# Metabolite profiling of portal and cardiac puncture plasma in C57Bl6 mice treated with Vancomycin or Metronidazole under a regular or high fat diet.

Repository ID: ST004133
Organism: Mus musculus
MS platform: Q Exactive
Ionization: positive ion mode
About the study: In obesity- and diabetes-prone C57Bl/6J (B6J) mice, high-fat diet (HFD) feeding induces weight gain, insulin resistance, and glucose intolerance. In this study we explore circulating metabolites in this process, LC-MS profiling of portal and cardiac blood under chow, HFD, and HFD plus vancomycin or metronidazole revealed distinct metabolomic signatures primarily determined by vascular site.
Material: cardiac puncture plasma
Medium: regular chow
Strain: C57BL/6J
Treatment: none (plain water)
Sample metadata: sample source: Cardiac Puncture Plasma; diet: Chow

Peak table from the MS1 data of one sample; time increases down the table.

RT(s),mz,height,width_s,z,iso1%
105,174.148,3.7e5,2,-,-
105,397.219,3.4e5,5,-,-
105,347.204,2.8e5,5,-,-
105,129.090,2.8e5,5,-,-
105,193.121,2.8e5,9,-,-
105,98.984,2.7e5,3,-,-
105,238.179,2.5e5,4,-,-
105,309.204,2.3e5,3,-,-
105,637.627,2.3e5,3,-,-
105,287.219,2.2e5,5,-,-
105,325.235,2.2e5,3,-,-
105,292.152,2.1e5,3,-,-
105,121.100,1.7e5,3,-,-
105,239.090,1.7e5,2,-,-
106,389.287,2.0e6,2,1,23
106,360.235,1.7e6,5,-,-
106,371.276,1.6e6,3,1,27
106,432.189,1.4e6,3,1,29
106,406.277,1.2e6,3,1,21
106,371.240,1.1e6,3,1,21
106,375.199,7.3e5,2,-,-
106,378.209,7.2e5,3,-,-
106,178.085,6.6e5,3,-,-
106,327.214,6.6e5,6,-,-
106,237.147,6.4e5,5,-,-
106,490.298,6.0e5,2,1,28
106,361.183,4.6e5,3,-,-
106,253.178,3.6e5,6,-,-
106,279.111,3.4e5,3,-,-
106,423.196,3.3e5,5,-,-
106,242.174,3.0e5,4,-,-
106,272.184,2.9e5,6,-,-
106,269.209,2.8e5,4,-,-
106,315.131,2.4e5,5,-,-
106,249.147,2.3e5,5,-,-
106,288.215,2.2e5,6,-,-
106,311.219,2.2e5,5,-,-
106,315.250,2.2e5,2,-,-
106,594.577,2.0e5,2,-,-
106,421.296,2.0e5,3,-,-
106,415.265,1.9e5,6,-,-
106,659.265,1.9e5,1,-,-
106,608.593,1.8e5,2,-,-
106,101.059,1.8e5,3,-,-
106,353.230,1.7e5,2,-,-
106,447.256,2.0e6,3,1,20
106,375.271,1.8e6,3,1,22
106,392.261,6.3e5,3,-,-
106,357.224,6.0e5,4,-,-
106,364.230,5.6e5,4,1,24
106,375.235,5.4e5,2,-,-
106,631.235,4.8e5,3,1,41
106,318.189,4.8e5,4,-,-
106,357.261,1.8e6,3,1,22
106,218.137,8.2e5,8,-,-
106,311.182,4.5e5,4,-,-
106,470.241,4.0e5,3,-,-
106,325.197,3.9e5,3,-,-
106,203.127,3.2e5,5,-,-
106,207.137,3.0e5,7,-,-
106,666.634,2.4e5,2,-,-
106,152.106,2.3e5,4,-,-
106,350.214,8.5e5,3,1,27
106,332.204,7.4e5,4,-,-
106,273.204,7.0e5,3,-,-
106,115.075,3.8e5,4,-,-
106,195.137,2.4e5,5,-,-
106,277.218,1.9e5,3,-,-
107,315.178,6.9e5,10,-,-
107,228.158,6.7e5,4,-,-
107,329.147,6.4e5,4,1,22
107,333.188,3.1e5,4,-,-
107,306.225,2.8e5,4,-,-
107,390.209,1.1e6,4,1,27
107,341.230,5.0e5,6,-,-
107,295.188,4.6e5,3,-,-
107,301.162,4.0e5,5,-,-
107,409.181,3.7e5,3,-,-
107,132.044,3.6e5,4,-,-
107,423.211,3.2e5,3,-,-
107,83.084,3.1e5,2,-,-
107,210.148,2.9e5,3,-,-
107,336.199,2.5e5,4,-,-
107,364.193,2.5e5,3,-,-
107,313.139,2.2e5,3,-,-
107,290.157,1.9e5,3,-,-
107,462.266,1.8e5,2,-,-
107,241.178,2.5e6,4,1,15
107,415.229,2.5e6,4,1,20
107,406.313,1.6e6,3,1,24
107,276.215,1.4e6,4,-,-
107,469.238,1.3e6,4,-,-
107,455.222,1.2e6,3,1,19
107,269.126,1.0e6,7,-,-
107,641.255,1.0e6,4,1,43
107,153.090,7.5e5,2,-,-
107,232.153,5.6e5,5,-,-
107,320.240,5.4e5,4,-,-
107,304.173,4.8e5,5,-,-
107,258.169,4.2e5,7,-,-
107,221.116,3.9e5,3,-,-
107,143.106,3.1e5,4,-,-
107,508.205,2.9e5,5,-,-
107,255.194,2.8e5,5,-,-
107,376.230,2.7e5,7,-,-
107,387.235,2.5e5,3,-,-
107,491.282,2.2e5,3,-,-
107,625.260,2.0e5,4,-,-
107,269.098,1.8e5,3,-,-
107,344.204,1.8e5,2,-,-
107,239.162,1.8e6,4,1,17
107,387.199,1.3e6,4,1,19
107,441.206,7.7e5,3,-,-
107,538.516,7.2e5,2,1,43
107,419.224,7.2e5,3,1,26
107,376.194,6.1e5,3,-,-
107,254.137,5.4e5,3,-,-
107,359.240,4.1e5,3,-,-
107,473.271,3.6e5,2,-,-
107,146.059,3.3e5,3,-,-
107,268.152,2.8e5,4,-,-
107,395.165,2.1e5,3,-,-
107,279.193,1.9e5,3,-,-
107,302.194,1.9e5,8,-,-
107,78.459,1.7e5,2,-,-
107,286.199,1.7e5,4,-,-
108,401.214,2.4e6,4,1,18
108,476.282,5.7e5,3,-,-
108,237.110,5.5e5,2,-,-
108,378.245,4.3e5,5,-,-
108,97.101,4.3e5,3,-,-
108,218.116,3.1e5,2,-,-
108,520.505,2.7e5,2,-,-
108,186.980,2.7e5,5,-,-
108,453.164,5.7e5,3,1,30
108,370.105,3.5e5,2,-,-
108,109.101,6.0e5,7,-,-
108,222.057,6.0e5,4,-,-
108,175.095,4.3e5,2,-,-
108,508.308,3.8e5,3,-,-
108,274.163,3.7e5,4,-,-
108,381.214,2.6e5,4,-,-
108,284.183,2.4e5,2,-,-
108,258.132,2.1e5,2,-,-
109,239.126,9.9e5,9,-,-
109,223.131,9.2e5,6,1,23
109,278.194,8.7e5,3,-,-
109,256.153,7.7e5,8,-,-
109,225.147,6.8e5,5,-,-
109,131.533,5.1e5,3,-,-
109,107.085,4.5e5,3,-,-
109,322.183,2.9e5,3,-,-
109,147.064,2.7e5,2,-,-
109,358.219,2.3e5,4,-,-
109,136.021,1.9e5,7,-,-
109,362.214,1.9e5,5,-,-
109,263.126,1.8e5,5,-,-
109,285.092,9.3e5,3,1,21
109,157.085,9.3e5,7,-,-
109,295.115,8.5e5,3,1,22
109,283.150,5.7e5,4,-,-
109,270.130,3.3e5,3,-,-
109,144.981,3.0e5,7,-,-
109,262.199,2.8e5,3,-,-
109,103.800,2.6e5,2,-,-
109,146.979,2.5e5,6,-,-
109,256.225,2.3e5,3,-,-
109,272.220,2.0e5,3,-,-
109,437.190,2.0e6,3,1,28
109,245.173,1.4e6,3,-,-
109,422.235,1.2e6,5,1,27
109,227.163,1.0e6,5,-,-
109,397.198,8.5e5,4,1,40
109,369.222,8.0e5,3,1,23
109,405.209,2.9e5,4,-,-
109,133.064,2.8e5,3,-,-
109,309.166,2.7e5,1,-,-
109,132.530,2.3e5,4,-,-
109,392.298,2.2e5,2,-,-
109,223.095,2.2e5,2,-,-
109,168.122,2.1e5,4,-,-
109,111.080,1.8e5,6,-,-
109,91.705,1.6e5,2,-,-
109,198.184,1.3e6,4,-,-
109,260.184,5.2e5,5,-,-
109,254.210,3.3e5,3,-,-
109,293.172,2.6e5,5,-,-
109,90.014,2.6e5,2,-,-
109,233.130,2.5e5,2,-,-
109,149.095,2.2e5,3,-,-
109,217.103,2.0e5,3,-,-
109,199.192,1.8e5,2,-,-
110,208.168,1.1e6,3,-,-
110,427.191,3.2e5,3,-,-
110,108.080,3.2e5,2,-,-
110,193.158,2.9e5,2,-,-
110,202.114,2.6e5,2,-,-
110,448.251,2.5e5,5,-,-
110,209.152,1.1e6,3,-,-
110,191.142,5.7e5,3,-,-
110,173.131,4.5e5,3,-,-
110,111.019,3.5e5,7,-,-
110,522.220,3.4e5,2,-,-
110,83.085,3.1e5,3,-,-
110,237.183,3.0e5,2,-,-
110,270.138,2.9e5,3,-,-
110,181.158,2.9e5,3,-,-
110,425.250,2.3e5,4,-,-
110,286.163,7.3e5,4,-,-
110,78.802,6.3e5,3,-,-
110,462.274,4.4e5,3,-,-
110,211.168,4.0e5,2,-,-
110,665.240,3.8e5,3,-,-
110,234.132,3.7e5,2,-,-
110,348.199,2.7e5,2,-,-
110,170.153,2.3e5,1,-,-
110,140.106,2.1e5,1,-,-
110,299.183,1.1e6,7,-,-
110,373.183,9.9e5,3,1,28
110,408.220,9.6e5,3,-,-
110,211.132,8.8e5,7,-,-
110,209.176,5.3e5,4,-,-
110,404.216,4.9e5,2,-,-
110,480.277,4.1e5,2,-,-
110,270.168,3.8e5,6,-,-
110,413.176,3.0e5,2,-,-
110,163.147,2.8e5,2,-,-
110,232.161,2.7e5,2,-,-
110,202.143,2.4e5,3,-,-
111,264.179,1.9e6,3,1,5
111,253.142,1.2e6,6,1,22
111,288.178,1.1e6,4,-,-
111,267.157,7.7e5,4,-,-
111,331.209,6.9e5,3,-,-
111,529.334,6.5e5,3,1,41
111,445.240,5.2e5,6,-,-
111,359.167,5.0e5,3,-,-
111,611.245,3.8e5,4,1,52
111,139.111,3.6e5,7,-,-
111,547.344,3.2e5,2,-,-
111,269.134,1.9e6,3,-,-
111,313.198,1.9e6,6,1,19
111,248.184,5.4e5,5,-,-
111,642.258,4.1e5,2,-,-
111,73.264,4.1e5,3,-,-
111,317.193,4.0e5,3,-,-
111,143.069,2.8e5,1,-,-
111,564.369,2.4e5,3,-,-
111,231.157,1.7e6,3,-,-
111,478.194,1.5e6,4,1,35
111,371.180,9.7e5,1,-,-
111,242.137,9.6e5,6,-,-
111,394.204,5.2e5,3,-,-
111,311.123,4.2e5,2,-,-
111,157.121,3.5e5,3,-,-
111,284.192,3.1e5,1,-,-
111,197.153,3.0e5,1,-,-
111,125.059,2.9e5,3,-,-
111,235.131,2.9e5,2,-,-
111,515.318,2.9e5,1,-,-
111,285.121,2.1e5,1,-,-
111,188.127,2.1e6,3,-,-
111,192.137,6.6e5,3,-,-
111,179.106,5.0e5,3,-,-
111,151.111,3.4e5,1,-,-
111,494.189,2.3e5,3,-,-
111,187.125,2.2e5,5,-,-
111,625.260,2.2e5,3,-,-
112,341.191,1.9e6,3,1,22
112,197.116,9.4e5,4,1,12
112,243.194,6.0e5,5,-,-
112,86.096,5.3e5,1,-,-
112,250.163,3.7e5,2,-,-
112,361.329,2.7e5,1,-,-
112,380.188,2.3e5,3,-,-
112,101.059,2.2e5,2,-,-
112,480.210,2.2e5,2,-,-
112,347.313,5.0e5,2,-,-
112,345.151,3.4e5,3,-,-
112,237.990,3.2e5,3,-,-
112,156.073,2.8e5,2,-,-
112,431.312,2.5e5,2,-,-
112,133.100,2.2e5,6,-,-
112,233.137,2.4e6,3,1,12
112,374.140,1.7e6,3,1,23
112,153.090,1.5e6,8,1,16
112,364.266,6.9e5,6,-,-
112,442.202,5.9e5,3,-,-
112,163.074,5.6e5,4,-,-
112,378.355,5.4e5,3,-,-
112,111.043,4.2e5,2,-,-
112,332.240,3.3e5,3,-,-
112,129.054,3.1e5,3,-,-
112,300.187,2.3e5,2,-,-
112,75.176,2.3e5,1,-,-
112,640.611,2.2e5,3,-,-
112,272.147,2.0e5,7,-,-
113,304.209,1.7e6,2,1,20
113,269.173,1.4e6,10,1,16
113,364.339,1.1e6,3,1,25
113,137.095,8.2e5,7,-,-
113,282.028,8.0e5,2,-,-
113,501.302,6.5e5,3,-,-
113,214.106,4.1e5,3,-,-
113,191.163,3.9e5,2,-,-
113,595.251,3.7e5,2,-,-
113,115.038,2.6e5,2,-,-
113,344.226,2.6e5,8,-,-
113,326.118,2.4e5,3,-,-
113,223.975,2.4e5,3,-,-
113,571.082,2.3e5,3,-,-
113,189.130,2.3e5,3,-,-
113,575.113,2.2e5,2,-,-
113,257.162,1.9e5,2,-,-
113,432.257,1.9e5,2,-,-
113,93.069,1.9e5,2,-,-
113,356.129,1.8e5,2,-,-
113,190.106,7.2e5,2,-,-
113,181.085,5.5e5,5,-,-
113,337.238,4.0e5,3,-,-
113,354.333,3.8e5,3,-,-
113,226.114,2.9e5,3,-,-
113,205.121,2.9e5,2,-,-
113,536.340,2.7e5,3,-,-
113,469.276,2.1e5,2,-,-
113,279.017,2.4e6,4,-,-
113,244.153,1.3e6,4,-,-
113,71.794,5.0e5,2,-,-
113,483.292,4.3e5,2,-,-
113,333.297,4.2e5,2,-,-
113,599.245,3.5e5,2,-,-
113,304.173,3.4e5,4,-,-
113,123.043,3.3e5,3,-,-
113,573.098,2.9e5,2,-,-
113,347.204,2.8e5,2,-,-
113,333.188,2.4e5,2,-,-
113,448.183,2.3e5,1,-,-
113,265.998,2.2e5,4,-,-
113,297.131,2.1e5,4,-,-
113,441.207,2.0e5,1,-,-
113,113.059,1.6e6,4,-,-
113,155.106,1.1e6,13,-,-
113,325.115,9.2e5,5,-,-
113,350.324,9.1e5,3,1,24
113,310.059,8.8e5,3,-,-
113,249.204,8.4e5,2,-,-
113,149.059,8.1e5,3,-,-
113,121.064,5.6e5,3,-,-
113,256.116,5.5e5,3,-,-
113,226.106,5.3e5,3,-,-
113,211.095,5.0e5,5,-,-
113,459.256,4.9e5,4,-,-
113,261.204,4.8e5,3,-,-
113,492.209,4.2e5,3,-,-
113,295.012,4.1e5,2,-,-
113,473.271,3.7e5,3,-,-
113,255.120,3.3e5,3,-,-
113,224.090,3.2e5,2,-,-
113,541.295,3.1e5,1,-,-
113,482.194,2.7e5,1,-,-
113,415.266,2.7e5,4,-,-
113,344.276,2.6e5,2,-,-
113,180.068,2.6e5,2,-,-
113,228.231,2.5e5,2,-,-
113,519.313,2.3e5,2,-,-
114,285.167,2.4e6,3,1,15
114,141.054,2.3e6,4,1,9
114,225.111,2.0e6,3,-,-
114,361.173,1.4e6,2,1,24
114,319.282,9.2e5,3,1,29
114,165.090,4.9e5,5,-,-
114,441.245,4.8e5,3,-,-
114,220.059,3.7e5,2,-,-
114,487.287,3.0e5,1,-,-
114,633.249,2.6e5,3,-,-
114,385.182,2.4e5,2,-,-
114,537.532,1.9e5,2,-,-
114,243.121,1.9e6,6,1,17
114,267.118,9.4e5,2,-,-
114,100.075,8.2e5,3,-,-
114,260.147,8.0e5,3,-,-
114,358.145,5.6e5,3,-,-
114,387.199,4.1e5,2,-,-
114,251.162,3.9e5,5,-,-
114,70.010,2.4e5,2,-,-
114,399.198,2.3e5,3,-,-
114,336.308,1.9e6,2,1,20
114,158.153,1.6e6,2,1,6
114,172.132,8.1e5,3,-,-
114,79.054,4.6e5,3,-,-
114,401.250,4.5e5,3,-,-
114,413.214,4.5e5,2,-,-
114,170.117,4.4e5,2,-,-
114,71.085,3.7e5,2,-,-
114,427.229,3.6e5,2,-,-
114,373.219,3.5e5,3,-,-
114,95.048,3.5e5,2,-,-
114,297.203,3.3e5,2,-,-
114,223.987,3.1e5,2,-,-
114,207.100,2.8e5,3,-,-
